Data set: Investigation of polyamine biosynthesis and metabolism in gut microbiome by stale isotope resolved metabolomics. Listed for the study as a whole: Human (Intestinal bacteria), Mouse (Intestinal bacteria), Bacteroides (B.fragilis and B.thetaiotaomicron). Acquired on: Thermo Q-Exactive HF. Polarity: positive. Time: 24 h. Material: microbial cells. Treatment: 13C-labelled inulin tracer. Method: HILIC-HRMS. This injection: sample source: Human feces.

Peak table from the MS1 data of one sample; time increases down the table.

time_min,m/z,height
2.42,143.0814,3.2e5
2.42,245.1131,3.1e5
2.42,216.1956,3.1e5
2.42,137.0548,3.0e5
2.42,234.0768,3.0e5
2.42,208.1694,2.9e5
2.42,199.1804,2.9e5
2.42,122.0965,2.9e5
2.42,171.1377,2.9e5
2.42,122.0812,2.9e5
2.42,132.0655,2.9e5
2.42,115.0755,2.9e5
2.42,99.0808,2.8e5
2.42,196.0966,2.7e5
2.42,291.2164,2.7e5
2.42,172.0967,2.7e5
2.42,120.0657,2.7e5
2.42,176.0553,2.6e5
2.42,237.1346,2.6e5
2.42,179.0653,2.6e5
2.42,137.1324,2.6e5
2.42,173.1197,2.5e5
2.42,206.0481,2.4e5
2.42,298.0966,2.4e5
2.42,141.0909,2.3e5
2.42,157.0971,2.3e5
2.42,170.1538,2.2e5
2.42,131.0702,2.1e5
2.42,159.1127,2.1e5
2.42,331.2839,2.1e5
2.42,318.3000,2.1e5
2.42,315.2028,2.1e5
2.42,97.0652,2.0e5
2.42,90.0918,2.0e5
2.42,113.1075,2.0e5
2.42,211.1077,2.0e5
2.43,104.0709,2.5e6
2.43,73.0655,2.4e6
2.43,60.0452,8.5e5
2.43,418.1914,6.3e5
2.43,345.2239,4.5e5
2.43,336.3256,4.3e5
2.43,100.0397,3.8e5
2.43,185.0920,3.7e5
2.43,503.3194,3.6e5
2.43,468.4408,3.6e5
2.43,72.0815,3.5e5
2.43,796.4726,2.9e5
2.43,324.4197,2.8e5
2.43,675.6754,2.7e5
2.43,324.6207,2.7e5
2.43,87.0446,2.7e5
2.43,357.2995,2.6e5
2.43,289.9640,2.6e5
2.43,488.3004,2.5e5
2.43,173.0209,2.3e5
2.43,612.1820,2.2e5
2.43,243.1085,2.1e5
2.43,200.1643,2.1e5
2.43,323.4720,2.0e5
2.43,425.1626,2.0e5
2.50,150.0670,5.7e5
2.53,152.0736,1.4e6
2.53,150.0670,1.2e6
2.53,88.0762,8.3e5
2.53,88.0220,7.8e5
2.53,79.0218,7.3e5
2.53,181.0719,6.9e5
2.53,178.0619,6.3e5
2.53,118.0500,4.1e5
2.53,115.0755,3.3e5
2.53,132.0965,2.8e5
2.53,104.1346,2.8e5
2.53,89.0714,2.7e5
2.53,143.0701,2.5e5
2.53,118.0818,2.1e5
2.53,680.4793,2.4e6
2.53,610.1835,5.3e5
2.53,423.1467,5.1e5
2.53,209.1031,4.5e5
2.53,273.1204,3.6e5
2.53,273.0029,2.9e5
2.53,503.4205,2.0e5
2.54,275.1272,2.1e5
2.55,132.0966,2.8e5
2.57,152.0737,1.6e6
2.57,194.0480,1.5e6
2.57,268.1037,1.2e6
2.57,177.1143,8.5e5
2.57,146.1650,8.2e5
2.57,226.0199,8.0e5
2.57,157.0606,6.0e5
2.57,160.1260,4.4e5
2.57,160.1275,4.1e5
2.57,258.1097,4.1e5
2.57,121.0842,3.8e5
2.57,118.0821,3.5e5
2.57,119.0856,2.7e5
2.57,179.1210,2.3e5
2.57,120.0906,2.2e5
2.57,182.0923,2.2e5
2.57,118.0899,2.2e5
2.59,323.1720,2.5e5
2.60,101.0601,9.5e5
2.60,288.2027,8.0e5
2.60,132.0966,4.9e5
2.60,132.1060,3.4e5
2.61,795.5503,3.4e5
2.61,547.3092,2.2e5
2.63,150.0670,1.9e6
2.63,162.1123,1.6e6
2.63,469.4355,9.5e5
2.63,684.2020,9.1e5
2.63,168.1599,7.9e5
2.63,156.0767,6.5e5
2.63,546.3057,5.9e5
2.63,517.4208,3.6e5
2.63,274.1870,3.4e5
2.63,153.0770,3.3e5
2.63,294.8606,3.0e5
2.63,404.0625,2.6e5
2.63,134.1085,2.5e5
2.63,389.5876,2.5e5
2.63,177.0214,2.4e5
2.63,256.8503,2.4e5
2.63,162.1370,2.2e5
2.63,152.0540,2.1e5
2.63,167.0924,2.1e5
2.64,794.5470,6.1e5
2.66,152.0737,2.2e6
2.66,149.0637,1.3e6
2.66,175.0712,1.2e6
2.66,128.0723,1.1e6
2.66,133.0317,1.0e6
2.66,127.0502,8.5e5
2.66,139.0501,7.0e5
2.66,132.0565,5.2e5
2.66,160.1406,4.3e5
2.66,160.1262,2.9e5
2.66,129.0755,2.1e5
2.69,128.0722,8.6e5
2.72,80.0501,2.5e6
2.72,123.0553,2.4e6
2.72,128.0723,7.5e5
2.72,102.0553,4.6e5
2.73,132.0973,2.5e5
2.76,84.0449,5.4e5
2.76,88.0220,3.3e5
2.76,99.0808,2.8e5
2.79,130.0499,2.3e6
2.79,128.0722,5.3e5
2.82,130.0498,2.0e6
2.84,214.0496,5.9e5
2.84,150.0265,5.1e5
2.84,160.0967,3.1e5
2.84,132.0970,2.3e5
2.84,160.1261,2.1e5
2.84,258.1445,2.1e5
2.86,150.0670,2.1e6
2.86,300.2166,1.9e6
2.86,764.5730,1.8e6
2.86,663.4526,1.1e6
2.86,317.3240,1.1e6
2.86,330.3362,9.9e5
2.86,126.0914,9.6e5
2.86,274.2737,8.3e5
2.86,130.0863,8.3e5
2.86,174.1487,8.1e5
2.86,358.3674,7.1e5
2.86,138.0912,5.5e5
2.86,246.2061,5.2e5
2.86,383.3990,5.1e5
2.86,302.3050,4.9e5
2.86,686.2003,4.8e5
2.86,185.1283,4.7e5
2.86,142.0862,4.6e5
2.86,199.1076,4.1e5
2.86,235.1850,4.0e5
2.86,198.1276,3.8e5
2.86,161.0919,3.4e5
2.86,160.1717,3.3e5
2.86,221.1695,3.2e5
2.86,709.5140,3.1e5
2.86,347.4266,3.0e5
2.86,169.0970,2.9e5
2.86,291.2163,2.8e5
2.86,184.1695,2.6e5
2.86,405.5240,2.6e5
2.86,242.1495,2.4e5
2.86,144.1017,2.4e5
2.86,319.2837,2.4e5
2.86,250.0506,2.3e5
2.86,218.1747,2.3e5
2.86,404.0626,2.2e5
2.86,125.0620,2.2e5
2.86,315.0428,2.1e5
2.86,381.4567,2.0e5
2.86,221.0954,2.0e5
2.87,374.3622,2.2e5
2.88,708.5105,5.9e5
2.89,766.5797,2.3e5
2.91,86.0605,2.0e6
2.92,758.2208,5.4e5
2.94,72.0815,5.5e5
2.96,130.0499,1.4e6
2.96,647.4579,2.1e5
2.99,130.0499,1.6e6
2.99,760.2191,2.9e5
2.99,125.0620,2.3e5
3.01,80.0501,1.6e6
3.06,128.0721,2.1e6
3.06,130.0498,1.4e6
3.06,150.0670,8.1e5
3.06,228.1341,3.3e5
3.06,125.0620,2.6e5
3.06,167.0926,2.5e5
3.06,336.3104,2.2e5
3.15,88.1126,7.4e5
3.15,116.0707,6.2e5
3.15,72.0815,5.8e5
3.15,79.0218,4.2e5
3.19,134.0270,2.4e6
3.19,129.0754,4.1e5
3.19,362.7584,2.0e5
3.20,100.0761,1.8e6
3.21,80.0501,1.6e6
3.21,86.0969,9.9e5
3.23,100.0761,2.1e6
3.23,80.0501,1.8e6
3.23,74.0971,1.5e6
3.23,73.0655,1.3e6
3.23,133.0859,8.7e5
3.26,134.0269,2.3e6
3.26,150.0582,4.4e5
3.27,80.0501,1.6e6
3.28,128.0721,2.7e6
3.28,124.0587,5.4e5
3.28,125.0620,3.9e5
3.32,80.0501,1.8e6
3.34,74.0971,1.5e6
3.35,127.0687,6.0e5
3.35,126.0654,4.3e5
3.35,129.0754,4.0e5
3.42,100.0761,1.0e6
3.42,86.0606,1.7e6
3.42,80.0501,1.7e6
3.44,74.0971,1.5e6
3.44,100.0761,1.1e6
3.45,86.0606,1.6e6
3.46,298.1138,3.3e5
3.54,136.0214,1.4e6
3.56,100.0761,9.2e5
3.58,136.0214,1.5e6
3.61,274.2737,7.9e5
3.63,134.0270,2.3e6
3.70,103.1313,1.9e6
3.70,80.0501,1.8e6
3.70,74.0971,1.8e6
3.70,86.0606,1.7e6
3.70,100.0761,1.2e6
3.70,88.0762,5.8e5
3.70,133.0858,4.5e5
3.70,72.0815,2.8e5
3.70,115.0867,2.2e5
3.70,134.0270,2.1e6
3.79,136.0214,1.5e6
3.79,122.0965,3.6e5
3.79,246.2424,3.5e5
3.79,280.2632,2.1e5
3.79,296.2581,4.7e5
3.84,80.0501,1.4e6
3.84,86.0606,1.2e6
3.84,111.0555,3.5e5
3.87,136.0215,1.0e6
3.88,174.1488,5.4e5
3.92,279.1700,2.2e6
3.93,118.1228,8.6e5
3.93,86.0970,4.1e5
3.94,90.0554,5.7e5
3.96,246.1890,1.2e6
3.96,280.1735,3.7e5
3.98,114.0915,1.6e6
3.99,130.0863,1.8e6
3.99,221.6713,9.2e5
3.99,297.0836,2.2e5
4.00,246.2061,2.1e6
4.00,316.2227,1.6e6
4.00,218.2112,1.0e6
4.00,441.3318,5.2e5
4.00,376.2226,4.1e5
4.00,138.0912,3.7e5
4.00,350.2071,3.5e5
4.00,239.1387,3.3e5
4.00,346.2331,2.9e5
4.00,86.0970,2.8e5
4.03,263.1421,2.3e6
4.03,317.2262,3.0e5
4.04,111.0555,9.8e5
4.05,74.0607,1.0e6
4.05,72.0814,1.1e6
4.06,332.2175,2.4e6
4.06,248.2217,2.0e6
4.06,158.1538,7.0e5
4.06,297.1264,6.0e5
4.06,236.1867,5.1e5
4.06,334.1789,3.8e5
4.06,510.3282,3.3e5
4.06,433.2441,2.6e5
4.06,234.1801,2.4e5
4.06,218.1496,2.4e5
4.06,419.2306,2.3e5
4.06,394.2333,2.3e5
4.06,204.1359,2.1e5
4.06,328.2226,2.0e6
4.06,366.2017,1.5e6
4.06,304.1652,9.4e5
4.06,320.1635,6.3e5
4.06,336.1916,5.6e5
4.06,165.1022,5.2e5
4.06,350.1736,4.6e5
4.06,461.2422,4.2e5
4.06,423.2232,4.2e5
4.06,562.2891,3.6e5
4.06,399.2598,3.2e5
4.06,384.1583,3.1e5
4.06,210.1123,2.7e5
4.06,271.1773,2.0e5
4.07,343.1972,2.6e6
4.07,72.0815,2.5e6
4.07,161.0919,2.5e6
4.07,304.1865,2.4e6
4.07,247.1108,2.3e6
4.07,206.1488,2.2e6
4.07,360.1915,2.2e6
4.07,150.1124,2.0e6
4.07,147.0763,2.0e6
4.07,317.1817,2.0e6
4.07,298.0965,2.0e6
4.07,373.2441,2.0e6
4.07,170.0923,1.9e6
4.07,195.1434,1.9e6
4.07,267.1336,1.9e6
4.07,439.2910,1.8e6
4.07,652.4019,1.8e6
4.07,236.1157,1.7e6
4.07,357.2127,1.7e6
4.07,318.2019,1.7e6
4.07,171.1127,1.7e6
4.07,222.1438,1.7e6
4.07,143.1178,1.7e6
4.07,192.1333,1.6e6
4.07,329.1492,1.6e6
4.07,318.1806,1.5e6
4.07,218.1748,1.5e6
4.07,428.2498,1.4e6
4.07,236.1592,1.4e6
4.07,269.1063,1.2e6
4.07,352.1863,1.2e6
4.07,252.1088,1.1e6
4.07,193.1367,1.1e6
4.07,313.1213,1.0e6
4.07,238.1184,1.0e6
4.07,306.1445,9.9e5
4.07,181.0969,9.3e5
4.07,188.1392,9.2e5
4.07,120.0656,9.1e5
4.07,576.3499,9.0e5
4.07,294.1445,9.0e5
4.07,237.1339,9.0e5
4.07,553.3341,8.9e5
4.07,382.1968,8.8e5
4.07,125.0710,8.5e5
4.07,345.1440,8.3e5
4.07,402.2341,8.2e5
4.07,144.0654,8.2e5
4.07,201.1233,7.9e5
4.07,378.2018,7.9e5
4.07,280.1290,7.7e5
4.07,387.2232,7.7e5
4.07,300.1914,7.4e5
4.07,243.1336,7.4e5
4.07,185.1283,7.3e5
4.07,196.1469,7.3e5
4.07,173.1284,7.3e5
4.07,157.1334,6.9e5
4.07,199.1076,6.9e5
4.07,165.9990,6.6e5
4.07,334.1967,6.6e5
4.07,730.4146,6.6e5
4.07,194.1402,6.5e5
4.07,322.1760,6.5e5
4.07,491.2859,6.4e5
4.07,444.2810,6.4e5
4.07,140.0817,6.3e5
4.07,213.1229,6.3e5
4.07,239.1297,6.2e5
4.07,148.0967,6.1e5
4.07,282.1194,6.0e5
4.07,342.2383,5.9e5
4.07,285.1342,5.6e5
